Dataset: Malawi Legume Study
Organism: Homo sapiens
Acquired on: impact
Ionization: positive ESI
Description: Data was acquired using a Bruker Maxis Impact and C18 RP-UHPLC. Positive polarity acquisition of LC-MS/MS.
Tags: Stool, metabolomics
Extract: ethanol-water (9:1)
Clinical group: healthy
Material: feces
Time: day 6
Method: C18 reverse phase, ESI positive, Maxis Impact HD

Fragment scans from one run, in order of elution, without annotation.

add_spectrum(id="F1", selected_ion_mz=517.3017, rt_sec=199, MZ=[517.2958,481.2752,480.2810,463.2795,462.2662,423.3797,376.0473,370.7695,337.2590,279.2150,274.1092,227.1488,171.1149,126.0214], height=[12.3,11.5,41.2,33.3,100.0,10.5,10.2,10.8,12.3,10.5,11.3,13.9,10.8,46.7])

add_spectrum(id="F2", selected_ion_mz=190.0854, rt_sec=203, MZ=[190.0851,187.9760,181.1257,173.0710,172.0739,167.0367,160.0428,150.9504,144.0779,143.0724,131.0783,130.0657,105.9501], height=[86.8,7.0,6.0,4.5,38.3,8.5,9.5,4.0,5.0,5.5,8.5,100.0,4.3])

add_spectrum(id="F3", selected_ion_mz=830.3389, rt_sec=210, MZ=[830.3369,739.1743,677.9846,595.9524,529.1867,528.1902,304.1736,304.1547,303.1677,234.9795,181.1070,180.1027,179.1007,175.0344], height=[38.8,9.0,10.1,8.7,19.4,38.0,13.9,11.7,56.8,9.3,21.6,100.0,9.3,8.7])

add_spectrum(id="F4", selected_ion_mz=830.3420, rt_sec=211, MZ=[830.3386,740.1957,699.2385,679.9692,666.6669,584.4041,528.1869,403.1013,363.0117,303.1696,181.1113,180.1025,125.0314,96.0938], height=[28.1,13.7,9.5,10.8,11.6,8.8,21.4,9.3,9.8,60.5,10.3,100.0,8.5,8.8])

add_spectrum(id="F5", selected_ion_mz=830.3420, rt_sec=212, MZ=[830.3349,529.1888,528.1833,503.4601,404.1056,403.1049,336.9185,304.1776,303.1683,279.9998,232.9658,211.1049,181.1081,180.1021], height=[12.1,5.4,18.1,4.7,8.5,13.4,5.0,11.7,46.5,5.2,4.7,6.0,6.3,100.0])

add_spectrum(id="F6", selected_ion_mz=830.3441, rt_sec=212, MZ=[830.3411,546.0009,529.1824,528.1871,502.2891,403.0978,386.2074,385.0790,304.1740,303.1702,181.1090,180.1018,124.0751,120.0815], height=[22.1,5.2,8.5,17.3,5.2,13.1,4.8,6.7,14.0,100.0,6.9,75.8,6.1,5.6])

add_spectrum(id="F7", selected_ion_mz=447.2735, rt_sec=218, MZ=[447.2733,412.2805,400.9333,345.3954,342.1256,339.9944,331.2206,290.1588,281.0673,279.0113,270.1922,255.9082,242.0797,124.0835], height=[100.0,10.6,8.6,10.0,9.3,10.3,10.0,9.3,10.6,11.0,9.3,8.6,10.3,10.6])

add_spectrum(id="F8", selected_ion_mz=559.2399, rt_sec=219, MZ=[433.1615,305.1810,304.1723,303.1706,181.1047,180.1026,124.0744,120.0819], height=[3.5,3.7,18.3,100.0,8.7,58.8,4.2,4.6])

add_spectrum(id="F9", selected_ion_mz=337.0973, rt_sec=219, MZ=[331.2271,324.1412,320.0852,312.0815,304.9972,294.9507,291.1279,249.0341,240.9426,221.2287,200.9448,125.0829,120.0213,93.0707], height=[24.1,100.0,17.6,16.0,13.9,13.9,17.6,17.6,13.9,13.4,14.4,20.3,17.1,12.8])

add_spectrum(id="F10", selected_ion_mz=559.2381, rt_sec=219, MZ=[305.1797,304.1732,303.1702,256.0733,181.1077,180.1015,124.0744], height=[5.0,27.1,100.0,3.7,6.0,92.4,5.1])

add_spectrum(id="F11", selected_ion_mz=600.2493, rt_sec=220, MZ=[598.1996,529.3713,521.1617,499.0238,466.8464,459.9333,396.2578,361.1352,351.1050,304.1738,303.1711,301.1523,181.1074,180.1030], height=[4.9,4.0,4.8,4.0,4.3,6.5,4.1,4.0,4.8,33.2,100.0,6.5,4.4,76.1])

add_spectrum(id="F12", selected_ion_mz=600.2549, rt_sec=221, MZ=[589.7462,584.2729,574.2788,452.2657,451.9970,304.1803,303.1716,301.1633,181.1090,180.1022,146.0593,131.0787,124.0787,111.0730], height=[6.6,6.4,6.4,11.0,7.0,15.2,100.0,10.4,16.8,68.6,7.0,6.4,9.6,6.8])

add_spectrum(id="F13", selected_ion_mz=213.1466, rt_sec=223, MZ=[213.1441,203.0586,200.0317,198.0362,195.1062,190.9855,177.9706,177.1263,155.1805,143.9980,143.9714,133.9506,125.9888,86.0944], height=[100.0,4.3,5.7,6.6,4.6,11.2,9.1,5.2,5.5,4.6,4.6,5.0,4.1,5.7])

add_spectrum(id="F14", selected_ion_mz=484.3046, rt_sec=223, MZ=[484.3061,447.1236,445.8723,382.2477,380.1740,233.1452,232.0389,226.0347,202.0333,179.0714,172.1024,156.0809,118.0903,86.0949], height=[100.0,6.3,7.3,5.7,6.1,11.9,5.7,6.3,6.7,6.5,9.9,5.9,5.7,6.5])

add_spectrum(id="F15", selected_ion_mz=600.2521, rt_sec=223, MZ=[598.3041,587.9585,583.2554,427.2754,362.0448,354.8368,304.1629,303.1723,274.0230,215.0034,181.1082,180.1015,127.0508,124.0804], height=[8.8,8.8,8.3,12.8,9.4,9.6,9.4,75.4,8.6,8.6,20.8,100.0,8.6,17.4])

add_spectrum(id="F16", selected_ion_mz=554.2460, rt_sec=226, MZ=[554.2484,536.2324,532.8448,532.6530,518.2208,505.9185,500.2171,482.5164,476.6934,373.1798,257.0005,220.0865,205.2257,118.0046], height=[100.0,6.9,6.5,6.5,11.6,6.7,13.5,7.8,6.5,6.3,6.3,6.3,6.7,6.1])

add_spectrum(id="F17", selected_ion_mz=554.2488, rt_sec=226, MZ=[554.2425,551.1068,542.0337,536.2308,518.2405,500.2072,463.2350,391.1212,357.0593,326.1721,313.1461,269.3349,253.0863,242.0078], height=[100.0,5.5,6.3,13.3,7.5,19.5,5.5,6.5,5.8,6.3,5.2,5.8,5.2,5.4])

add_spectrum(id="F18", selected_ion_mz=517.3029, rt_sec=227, MZ=[499.2985,481.2825,480.2823,464.2640,463.2684,462.2673,337.2526,319.2431,208.0636,200.1510,199.1479,145.1035,135.1192,126.0228], height=[9.5,8.5,20.4,8.2,26.9,100.0,21.4,13.2,8.9,7.9,7.7,7.9,8.1,24.7])

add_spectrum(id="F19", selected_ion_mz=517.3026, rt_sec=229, MZ=[498.2758,481.2864,480.2812,463.2684,462.2697,338.2456,337.2506,319.2360,227.1781,227.1438,211.1471,209.1387,199.1471,159.1150], height=[10.6,22.5,50.9,46.3,100.0,13.5,32.7,8.3,13.4,15.8,9.1,8.3,12.8,14.8])

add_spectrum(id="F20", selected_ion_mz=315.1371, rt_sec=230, MZ=[299.2639,293.1433,283.0319,279.1278,272.1153,250.9950,241.9540,225.0906,218.0912,184.1392,171.0925,150.0568,149.0586,125.0802], height=[11.0,10.7,9.3,12.0,10.0,9.3,16.7,9.0,9.3,9.3,9.0,10.3,100.0,10.0])

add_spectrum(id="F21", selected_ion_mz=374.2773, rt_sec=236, MZ=[374.2771,357.2706,356.2673,355.2632,337.2531,247.1685,245.1533,213.1642,171.1164,159.1175,147.1174,145.1012,133.1009,119.0854], height=[8.0,3.7,26.5,100.0,5.6,3.9,4.2,10.3,3.9,4.9,3.8,5.2,4.4,4.4])

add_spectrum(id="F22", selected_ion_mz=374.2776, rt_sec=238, MZ=[374.2785,357.2685,356.2661,355.2630,337.2528,261.1822,247.1712,245.1538,213.1649,199.1483,159.1156,145.1004,133.1003,119.0848], height=[6.3,4.2,27.8,100.0,5.0,4.1,4.6,5.8,12.8,5.8,6.4,5.7,4.2,5.6])

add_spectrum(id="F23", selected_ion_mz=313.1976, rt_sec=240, MZ=[313.1995,288.9246,285.1021,264.1165,256.1612,230.9892,212.8717,200.0355,183.0813,149.0587,123.0810,121.0274,112.0714,109.0998], height=[100.0,8.0,8.3,8.6,8.0,8.3,12.3,8.3,9.3,46.5,9.6,8.6,8.0,13.6])

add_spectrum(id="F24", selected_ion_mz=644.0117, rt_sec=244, MZ=[644.0152,625.2730,625.0710,596.9227,548.8140,513.3980,506.9910,472.1877,457.8769,374.0573,369.3526,342.0954,274.7386,155.0955], height=[100.0,10.9,9.6,9.9,9.6,11.5,9.6,10.5,11.5,12.5,12.8,11.8,10.9,11.2])

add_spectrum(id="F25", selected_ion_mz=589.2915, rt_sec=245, MZ=[589.2971,587.3433,587.2896,467.2347,466.2307,464.2192,447.2146,405.1870,346.1895,345.1668,344.1674,343.1650,343.1069,303.9130], height=[9.3,3.4,5.4,6.8,6.5,7.7,6.0,3.5,10.1,3.5,14.7,100.0,4.9,3.5])

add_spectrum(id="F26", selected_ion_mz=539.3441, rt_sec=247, MZ=[521.3359,520.3198,503.3197,502.3199,486.2944,485.3013,484.3055,338.2593,337.2589,319.2371,213.1642,210.1359,209.1303,148.0607], height=[15.2,22.9,23.6,36.1,12.3,28.7,100.0,15.7,18.4,18.4,11.8,12.3,12.0,19.2])

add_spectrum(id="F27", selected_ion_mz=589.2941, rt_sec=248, MZ=[589.2975,566.2430,466.2382,465.2315,464.2176,411.2291,371.0333,346.1799,344.1689,343.1665,283.1479,265.1428,180.1015,164.0711], height=[29.0,6.1,16.9,12.9,6.2,7.1,6.1,5.7,13.1,100.0,6.1,6.4,7.4,10.2])

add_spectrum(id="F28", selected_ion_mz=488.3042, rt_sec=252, MZ=[488.3002,486.3617,429.2399,373.1850,371.6796,350.1794,320.9166,314.9381,304.1965,277.1239,244.0519,177.0437,162.0713,84.0817], height=[100.0,9.5,6.5,6.5,9.0,6.5,7.0,6.8,7.3,10.5,6.8,7.0,6.5,8.0])

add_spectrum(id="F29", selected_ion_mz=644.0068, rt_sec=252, MZ=[644.0062,625.0464,620.0048,528.0107,524.7264,508.6838,464.4780,359.1100,299.2354,243.0351,196.0604,177.1125,149.0536,125.1153], height=[100.0,10.9,9.2,10.1,9.2,10.7,9.5,10.9,10.4,12.4,9.5,13.3,10.9,8.9])

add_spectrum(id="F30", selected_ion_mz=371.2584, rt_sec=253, MZ=[371.2553,355.2645,354.2506,353.2478,336.2425,335.2358,317.2357,241.1594,199.1483,193.1139,185.1314,183.1174,161.1310,159.1166], height=[100.0,26.1,19.5,73.4,14.3,38.9,9.4,8.0,15.7,9.5,9.8,8.7,9.3,9.5])

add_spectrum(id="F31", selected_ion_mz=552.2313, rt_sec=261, MZ=[534.2058,531.2111,530.2127,529.2863,529.2164,516.3213,513.1998,511.2072,455.7639,431.2466,414.2368,413.2337,395.2250,201.1675], height=[13.5,16.0,43.7,12.6,100.0,12.6,12.3,30.5,12.3,46.9,29.6,41.2,40.9,15.4])

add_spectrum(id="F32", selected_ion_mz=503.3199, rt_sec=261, MZ=[503.3186,499.2888,472.4854,467.2622,460.4905,436.7780,434.2004,398.3246,380.4170,336.2121,259.9037,206.0850,137.0222,117.0923], height=[100.0,11.8,8.3,10.3,9.1,9.7,9.4,10.6,8.6,8.3,8.0,10.3,8.6,12.1])

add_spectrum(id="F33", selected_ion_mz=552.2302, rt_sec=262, MZ=[531.2258,530.8715,530.2211,529.2122,512.2142,511.1991,493.1973,431.2487,414.2394,413.2396,396.2326,395.2325,303.1302,267.0946], height=[8.3,8.1,36.5,100.0,14.6,45.3,24.2,37.2,19.4,59.1,7.9,12.5,7.4,7.7])

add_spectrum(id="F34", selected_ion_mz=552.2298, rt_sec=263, MZ=[552.2260,531.2125,530.2151,529.2170,512.2269,511.1981,493.1961,431.2425,414.2415,413.2359,395.2250,323.1669,161.1367,89.0563], height=[10.7,15.3,25.1,100.0,7.5,39.3,36.8,22.3,18.2,27.9,27.9,7.5,7.5,8.8])

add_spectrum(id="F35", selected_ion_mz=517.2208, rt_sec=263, MZ=[517.2187,514.2379,494.1654,474.2692,433.0461,369.1454,365.6984,337.1286,186.9994,168.8678,162.0742,161.1308,147.0391,142.9388], height=[61.0,9.5,9.2,11.5,8.6,10.3,8.6,8.6,9.5,8.6,9.7,10.3,11.2,100.0])

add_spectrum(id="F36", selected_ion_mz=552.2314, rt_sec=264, MZ=[530.2174,529.2139,529.1584,512.2106,511.2015,494.2026,493.2007,493.1591,431.2478,430.2392,414.2376,413.2342,395.2307,263.0940], height=[21.3,100.0,7.4,11.3,30.3,10.3,5.5,9.9,20.2,5.3,10.5,40.5,16.6,6.2])

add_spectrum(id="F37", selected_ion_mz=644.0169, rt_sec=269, MZ=[644.0091,642.3533,641.3503,600.5743,558.1653,501.0592,490.0328,464.9840,457.4395,424.9369,380.0473,150.9795,143.0024,112.9916], height=[100.0,15.2,11.4,11.0,10.7,16.6,10.3,13.1,10.3,11.4,10.7,10.0,10.0,12.1])

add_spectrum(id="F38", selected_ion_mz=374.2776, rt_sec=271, MZ=[374.2778,357.2730,356.2673,355.2628,337.2544,247.1700,245.1533,229.1589,213.1655,211.1465,147.1158,145.1001,135.1170,133.1006], height=[29.6,5.9,25.8,100.0,8.7,14.6,7.1,6.8,10.7,7.3,8.3,7.9,6.8,7.2])

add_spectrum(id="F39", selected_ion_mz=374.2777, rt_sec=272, MZ=[374.2773,357.2700,356.2666,355.2632,337.2527,254.2038,245.1538,239.1797,227.1799,213.1637,199.1487,185.1326,159.1170,145.1010], height=[9.7,3.5,28.9,100.0,5.6,5.4,7.1,8.0,3.7,5.2,5.2,3.3,4.8,4.8])

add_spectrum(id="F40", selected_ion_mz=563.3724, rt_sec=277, MZ=[563.3798,561.3991,561.2858,535.1808,517.2336,517.0213,490.5999,467.3456,454.2674,428.8936,416.1727,283.1116,187.0359,109.0994], height=[100.0,5.3,11.0,5.5,5.7,8.0,6.2,6.2,5.3,6.0,5.8,5.3,5.0,5.0])

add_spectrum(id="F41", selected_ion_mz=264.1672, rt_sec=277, MZ=[242.1357,233.1284,232.8259,228.1431,224.1239,223.1329,223.0314,215.1159,167.1705,161.0666,144.0789,117.0718,93.0688,81.0691], height=[100.0,37.6,11.4,11.4,33.2,8.2,7.6,15.2,7.6,7.6,8.2,8.7,14.9,7.9])

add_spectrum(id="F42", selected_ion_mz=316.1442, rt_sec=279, MZ=[304.1542,303.1721,290.0120,284.1115,240.0555,196.0605,181.1069,180.0998,152.0953,152.0371,150.0638,149.1367,149.0606,124.0727], height=[11.3,9.9,11.3,11.3,38.2,10.9,16.7,100.0,11.3,10.9,11.3,11.3,90.8,30.0])

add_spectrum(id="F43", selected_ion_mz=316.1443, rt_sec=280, MZ=[304.1796,303.1728,258.0682,240.0521,224.0592,222.0386,196.0659,181.1087,180.1016,170.0529,166.0518,149.0588,124.0751,96.0826], height=[6.0,34.7,12.5,35.6,5.4,14.3,22.6,15.3,100.0,7.7,5.1,31.1,13.1,6.4])

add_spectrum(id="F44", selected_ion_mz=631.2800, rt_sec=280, MZ=[631.2773,508.2092,452.1913,399.1168,365.1379,359.1335,348.1281,347.1283,329.1255,303.1632,240.0560,222.0460,204.0344,180.1046], height=[100.0,13.6,6.7,8.6,45.5,6.7,14.1,33.0,9.8,7.3,8.7,10.1,13.2,16.3])

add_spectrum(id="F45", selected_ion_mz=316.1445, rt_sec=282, MZ=[316.1480,304.1790,303.1678,258.0616,240.0527,222.0434,204.0340,181.1031,180.1019,149.0596,134.0949,124.0749,120.0790,105.0288], height=[17.4,7.7,24.8,18.9,32.1,13.7,5.9,12.2,100.0,32.9,11.8,11.2,6.6,8.1])

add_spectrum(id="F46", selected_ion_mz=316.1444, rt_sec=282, MZ=[304.1780,303.1750,297.2584,283.0704,267.8359,260.9474,258.0668,240.0533,201.1350,181.1072,180.1036,149.0596,124.0751,86.0960], height=[10.9,34.0,11.9,14.4,9.6,10.3,13.1,37.5,10.6,23.7,100.0,73.7,31.4,9.3])

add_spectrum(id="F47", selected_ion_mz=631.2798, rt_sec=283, MZ=[631.2759,508.2131,506.2031,401.1387,366.1387,365.1362,347.1308,330.1230,303.1753,236.0536,224.0575,222.0433,204.0344,199.1234], height=[100.0,12.6,11.3,20.1,18.8,50.4,33.5,16.1,13.9,15.6,11.3,14.2,18.0,12.6])

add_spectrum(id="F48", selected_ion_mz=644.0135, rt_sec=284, MZ=[644.0117,613.9612,581.1392,467.2851,406.2295,386.2744,365.1448,254.0287,239.1182,189.9521,147.0766,136.0621,99.0419,85.0597], height=[100.0,13.4,10.4,11.1,11.1,10.4,11.4,9.4,11.4,10.7,10.7,8.8,8.8,8.5])

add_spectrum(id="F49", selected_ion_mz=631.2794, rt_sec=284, MZ=[631.2786,571.2539,525.2331,506.2280,504.1488,484.8594,401.1376,377.1377,365.1372,347.1266,293.1509,243.0478,206.0633,204.0538], height=[100.0,13.3,13.0,11.6,15.4,11.3,15.4,13.0,33.1,33.8,11.3,11.6,15.7,10.2])

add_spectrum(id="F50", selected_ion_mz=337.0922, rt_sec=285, MZ=[331.2259,328.1284,326.0446,317.1365,316.1451,304.1757,303.1773,271.2714,222.0377,180.1025,180.0850,124.0727,119.0884,109.0337], height=[40.4,20.5,18.6,29.8,100.0,18.6,42.2,16.8,16.8,83.2,30.4,19.9,18.0,20.5])

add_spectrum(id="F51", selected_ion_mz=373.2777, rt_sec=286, MZ=[373.2783,371.2370,363.0926,356.2559,355.2653,338.6653,338.0728,331.9536,277.1409,255.2058,171.1100,121.1058,119.0904,81.9315], height=[16.8,17.9,11.0,21.3,100.0,12.4,12.7,14.1,12.4,18.2,13.4,12.4,16.5,13.1])

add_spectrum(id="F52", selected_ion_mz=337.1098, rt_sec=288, MZ=[337.1064,329.1237,318.1142,316.1488,303.1679,280.0104,259.1890,250.9713,246.0660,237.0273,218.9035,204.0316,180.1066,124.0768], height=[100.0,5.3,5.0,11.2,7.3,4.3,5.5,5.8,4.8,4.3,3.8,3.8,13.3,14.8])

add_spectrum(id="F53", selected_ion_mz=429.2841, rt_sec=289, MZ=[429.2807,415.3253,407.0844,397.0248,388.2602,371.0850,364.2410,351.0797,270.9367,270.0981,256.9799,225.1621,151.0729,133.0654], height=[100.0,5.4,5.9,8.0,6.4,5.0,5.4,5.4,5.2,5.4,5.5,5.2,5.0,6.1])

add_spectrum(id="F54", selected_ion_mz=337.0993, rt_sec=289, MZ=[327.1674,326.9636,316.1400,306.2048,305.1690,297.0045,274.1340,232.9171,227.1097,225.1119,224.9372,201.0559,180.0998,125.0941], height=[34.4,34.4,100.0,30.2,34.4,27.1,24.0,31.3,29.2,28.1,27.1,27.1,40.6,28.1])

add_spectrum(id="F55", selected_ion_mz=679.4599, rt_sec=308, MZ=[679.4616,675.5173,637.2930,637.0392,633.4930,539.5228,538.9305,534.4554,404.8544,337.0995,318.1074,283.0865,199.9779,164.9156], height=[100.0,2.3,2.3,2.3,2.1,2.7,2.1,2.2,3.7,2.5,2.0,2.0,2.0,2.0])

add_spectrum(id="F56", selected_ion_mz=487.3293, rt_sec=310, MZ=[487.3241,485.2715,467.2589,466.7198,426.1953,393.0313,299.9890,291.0060,263.8257,253.1370,197.0093,162.1122,161.1323,143.0354], height=[100.0,7.9,8.2,7.6,8.8,11.3,8.8,9.1,9.1,7.4,7.4,29.2,9.9,10.5])

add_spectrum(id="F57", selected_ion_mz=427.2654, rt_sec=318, MZ=[427.2655,408.2534,408.1830,392.0323,387.9647,365.2144,286.2490,285.2432,254.2469,228.1417,211.2064,177.9700,132.9283,123.1135], height=[20.0,17.9,5.5,6.5,5.5,11.8,39.5,100.0,11.6,6.1,5.5,7.4,5.5,6.7])

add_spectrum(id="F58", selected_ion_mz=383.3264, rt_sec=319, MZ=[383.3279,370.1810,366.3288,365.3169,240.0191,215.1857,203.1848,201.1640,189.1671,175.1477,147.1176,123.1167,109.1003,105.0679], height=[100.0,16.3,12.5,24.7,16.0,10.5,12.5,12.5,11.0,11.3,15.7,12.8,21.2,14.8])

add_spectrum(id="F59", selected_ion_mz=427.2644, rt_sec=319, MZ=[408.2616,404.4618,399.0187,391.2571,349.1803,339.2368,309.1765,286.2437,285.2429,255.2582,254.2486,198.0491,189.0144,155.0119], height=[13.0,5.2,6.3,5.4,5.0,5.7,5.0,27.8,100.0,7.7,16.7,5.2,5.9,7.7])

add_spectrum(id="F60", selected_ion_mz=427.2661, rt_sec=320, MZ=[427.2613,408.2520,400.9245,391.0302,365.2126,287.2486,286.2492,285.2432,271.1992,264.9718,255.2539,254.2517,243.2005,216.0653], height=[10.8,15.8,5.5,5.3,11.0,6.1,32.6,100.0,5.6,5.3,7.4,18.4,5.3,20.0])

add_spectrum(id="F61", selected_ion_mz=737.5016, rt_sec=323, MZ=[737.5057,709.2062,677.4189,633.3416,590.0095,545.5308,366.8670,285.0205,244.9517,184.8428,179.0155,159.0292,146.9747,113.9650], height=[100.0,2.7,2.8,3.2,3.9,2.6,3.3,2.7,3.6,3.0,2.8,5.0,2.7,3.7])

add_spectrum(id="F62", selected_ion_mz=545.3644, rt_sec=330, MZ=[545.3651,543.3098,542.4158,503.3161,490.9594,479.5368,466.5122,463.1456,449.3060,415.1445,366.1687,305.1152,137.0953,126.0220], height=[100.0,9.7,9.7,15.9,10.0,9.7,9.7,9.7,10.7,10.7,10.7,10.7,9.0,10.4])

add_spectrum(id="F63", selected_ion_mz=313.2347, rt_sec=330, MZ=[313.2349,294.2816,288.9043,276.2069,260.9232,250.9380,227.0932,188.1899,186.0196,172.9447,149.0596,143.9960,137.1335,85.0424], height=[100.0,4.6,4.6,3.3,3.2,4.4,3.7,4.4,3.9,3.2,20.6,4.6,3.5,3.2])

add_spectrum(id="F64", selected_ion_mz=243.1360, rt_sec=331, MZ=[243.1343,219.2028,207.0295,205.0134,204.1198,198.9620,194.0485,159.9680,155.9704,145.0718,143.0508,121.0647,118.9231,88.0399], height=[100.0,15.0,6.9,8.7,5.4,5.1,6.3,9.9,7.2,7.2,7.5,9.9,6.0,9.0])

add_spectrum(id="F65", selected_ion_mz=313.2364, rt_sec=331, MZ=[313.2354,311.3019,301.1537,297.9749,295.2478,274.8778,269.2626,223.0597,197.1507,153.1064,149.0592,133.1001,124.1180,93.0663], height=[100.0,5.1,7.6,7.2,6.1,4.6,6.3,5.1,5.5,4.4,28.0,8.2,4.8,4.6])

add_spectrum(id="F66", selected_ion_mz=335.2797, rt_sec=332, MZ=[323.0901,319.2463,310.1852,299.9890,290.1418,248.9125,246.8786,243.9565,222.0695,209.0804,195.1241,190.1011,150.0643,141.1645], height=[47.9,50.0,58.3,37.5,58.3,41.7,41.7,39.6,52.1,52.1,100.0,54.2,62.5,41.7])

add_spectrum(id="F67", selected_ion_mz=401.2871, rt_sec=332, MZ=[401.2823,399.2534,399.1905,383.3265,380.1569,360.1829,359.2640,303.1961,215.0225,197.0095,183.0109,133.1017,115.9569,86.0993], height=[100.0,9.3,8.3,9.5,8.8,7.0,8.3,10.8,13.1,11.3,7.5,6.5,6.3,6.8])

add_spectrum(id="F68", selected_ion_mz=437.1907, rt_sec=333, MZ=[437.1940,434.3081,427.7649,425.0202,422.2645,369.2789,313.8156,300.2622,299.2585,268.2562,255.0720,95.0849,86.0902,80.9481], height=[70.5,8.0,12.6,9.5,22.5,8.3,12.6,20.0,100.0,20.0,8.6,15.1,8.6,7.7])

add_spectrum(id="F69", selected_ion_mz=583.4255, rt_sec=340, MZ=[583.4241,348.2144,347.2093,330.2062,329.2007,312.1923,311.1892,293.1779], height=[100.0,12.0,48.5,14.9,80.3,9.1,75.5,18.3])

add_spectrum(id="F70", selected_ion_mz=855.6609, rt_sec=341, MZ=[585.4295,584.4284,583.4257,348.2117,347.2119,330.2011,329.1987,312.1911,311.1891,293.1794], height=[7.0,35.5,100.0,5.7,26.0,7.0,35.8,3.5,27.2,8.4])

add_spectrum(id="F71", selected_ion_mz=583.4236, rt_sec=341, MZ=[583.4318,563.8917,348.2167,347.2094,330.2027,329.1998,313.2798,312.1975,311.1888,297.1219,293.1776,279.1397,189.0124,81.0470], height=[81.6,11.6,11.9,52.2,37.5,100.0,11.6,28.7,63.5,15.4,24.6,12.3,10.9,14.0])

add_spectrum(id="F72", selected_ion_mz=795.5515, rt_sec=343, MZ=[795.5445,791.5729,746.0882,716.2643,643.0422,539.5254,505.3415,462.5112,425.1172,273.0522,215.1798,142.9407,125.0021,121.0989], height=[100.0,3.8,2.5,3.3,2.5,3.1,4.0,2.5,2.7,2.9,2.8,4.3,2.5,2.6])

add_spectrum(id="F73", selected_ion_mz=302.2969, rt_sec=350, MZ=[300.2832,285.2971,284.2931,283.2866,282.2776,266.2840,266.0197,263.1465,254.2834,149.1310,123.1134,84.0825,83.0840,81.0679], height=[16.5,28.6,100.0,14.9,32.7,13.7,4.9,4.8,11.4,4.4,6.5,4.4,5.8,6.9])

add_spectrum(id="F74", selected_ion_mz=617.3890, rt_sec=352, MZ=[617.3874,558.0164,540.0102,475.9991,395.9678,393.9728,331.9551,287.9491,274.9355,269.9361,247.9335,246.9219,245.9344,212.9151], height=[100.0,29.8,82.1,34.8,36.1,59.9,27.9,48.0,27.0,28.5,29.2,32.0,68.9,28.5])

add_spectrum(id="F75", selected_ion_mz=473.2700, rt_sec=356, MZ=[473.2725,471.3838,470.3303,451.7377,433.2345,416.2268,415.2222,383.1764,369.6928,353.2691,313.2766,164.0102,145.9991,120.9647], height=[15.6,9.0,22.7,13.7,100.0,8.2,10.1,9.9,8.2,13.1,36.2,8.8,10.1,10.4])

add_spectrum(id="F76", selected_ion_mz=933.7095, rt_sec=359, MZ=[636.4600,635.4540,477.2855,476.2726,460.5627,373.2332,356.2225,355.2166,355.1692,343.2165,337.2063,319.1948,261.1051,127.0791], height=[23.0,81.3,20.5,17.9,11.1,14.1,33.3,100.0,14.6,10.4,98.7,21.2,13.1,10.4])

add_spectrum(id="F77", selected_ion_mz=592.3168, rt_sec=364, MZ=[576.8469,492.2326,482.5608,466.2345,343.1656,303.1720,302.1612,301.1548,300.1431,299.1394,263.0347,242.1415,180.1023,121.0883], height=[4.5,5.2,4.6,9.3,14.2,23.8,10.2,100.0,6.7,15.4,4.4,5.2,18.2,5.0])

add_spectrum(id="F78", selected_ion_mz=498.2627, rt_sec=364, MZ=[498.2588,496.3423,437.2031,313.2751,185.0759,184.0740,167.9825,140.0647,125.0005,104.1060,86.0967], height=[3.1,58.6,4.3,3.7,6.4,100.0,3.4,4.6,5.4,16.1,5.1])

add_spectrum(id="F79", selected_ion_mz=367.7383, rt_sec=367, MZ=[311.1769,303.1497,298.1678,293.1626,286.1629,277.1525,276.1562,275.1557,257.1416,239.1262,184.0738,154.9404,137.0070,112.9902], height=[33.9,65.0,26.2,74.3,44.8,68.8,23.5,100.0,56.3,29.5,36.1,26.2,26.8,27.9])

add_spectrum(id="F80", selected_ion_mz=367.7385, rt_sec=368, MZ=[321.1567,303.1544,297.1716,296.0634,293.1573,277.1519,276.8224,276.1531,275.1493,267.8946,224.9458,162.9479,97.0906,85.0276], height=[17.7,24.0,17.2,18.2,29.7,100.0,17.7,24.5,45.8,20.3,17.2,32.3,16.7,16.7])

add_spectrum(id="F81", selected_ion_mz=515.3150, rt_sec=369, MZ=[515.3151,495.3639,476.7808,460.2496,459.2488,415.2267,313.2762,298.0747,271.9211,221.0598,198.9689,146.9826,104.1083,86.0978], height=[62.2,5.2,4.6,12.8,80.2,4.7,11.5,5.0,4.3,5.3,10.3,6.3,100.0,7.4])

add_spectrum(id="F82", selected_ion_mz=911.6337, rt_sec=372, MZ=[911.6337,756.1636,718.2308,569.7585,518.3040,515.2855,497.3436,477.1641,462.2273,460.2614,416.9462,358.0208,317.0713,186.0805], height=[100.0,5.1,4.7,6.1,4.7,5.4,5.4,6.7,5.8,6.1,4.7,5.4,8.9,5.4])

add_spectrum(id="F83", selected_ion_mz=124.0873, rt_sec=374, MZ=[124.0888,124.0321,123.0934], height=[100.0,5.3,15.4])

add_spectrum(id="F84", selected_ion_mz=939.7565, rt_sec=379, MZ=[641.4955,640.4925,639.4884,376.2469,375.2429,358.2367,357.2327,345.2386,340.2254,339.2216,321.2107], height=[9.2,42.0,100.0,3.9,19.7,9.1,44.5,19.5,6.8,42.1,8.5])

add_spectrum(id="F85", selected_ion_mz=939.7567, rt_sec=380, MZ=[641.4945,640.4922,639.4887,376.2457,375.2432,358.2357,357.2323,345.2391,340.2252,339.2218,321.2108], height=[8.3,41.6,100.0,3.6,19.7,8.3,47.7,11.1,8.7,42.3,10.0])

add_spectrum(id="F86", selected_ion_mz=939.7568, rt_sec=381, MZ=[641.4933,640.4922,639.4887,376.2471,375.2428,358.2354,357.2321,345.2391,340.2245,339.2215,321.2103], height=[8.5,39.4,100.0,3.2,18.4,8.4,41.4,17.4,7.5,32.2,7.8])

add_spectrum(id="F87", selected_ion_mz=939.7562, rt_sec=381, MZ=[641.4943,640.4926,639.4890,376.2470,375.2426,358.2368,357.2316,345.2390,340.2248,339.2213,321.2113], height=[8.6,39.7,100.0,3.9,20.6,9.0,42.3,18.2,7.1,38.7,9.0])

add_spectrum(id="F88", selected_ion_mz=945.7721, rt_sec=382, MZ=[646.5106,645.5068,641.4938,640.4915,357.2341,346.2419,345.2387,339.2217], height=[6.3,18.2,9.2,7.5,5.2,18.7,100.0,3.4])

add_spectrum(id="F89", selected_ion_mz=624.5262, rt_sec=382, MZ=[622.0293,540.0092,324.2596,323.2570], height=[34.9,3.3,22.4,100.0])

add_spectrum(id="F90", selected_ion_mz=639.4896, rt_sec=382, MZ=[639.4908,380.2466,377.2510,376.2487,375.2443,358.2331,357.2325,345.2362,341.2293,340.2242,339.2224,337.1071,321.2117,321.1783], height=[100.0,2.8,2.0,5.4,24.4,16.9,53.4,2.8,2.9,13.7,54.2,5.6,14.3,1.8])

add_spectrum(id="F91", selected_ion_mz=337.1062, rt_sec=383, MZ=[337.1055,335.3012,335.1730,321.2245,316.1375,309.2918,290.1539,259.1745,259.1492,258.0968,175.0428,151.0916,86.9115,85.1007], height=[100.0,2.7,2.2,3.3,3.8,2.1,2.9,3.0,2.0,2.0,2.4,2.3,2.6,2.2])
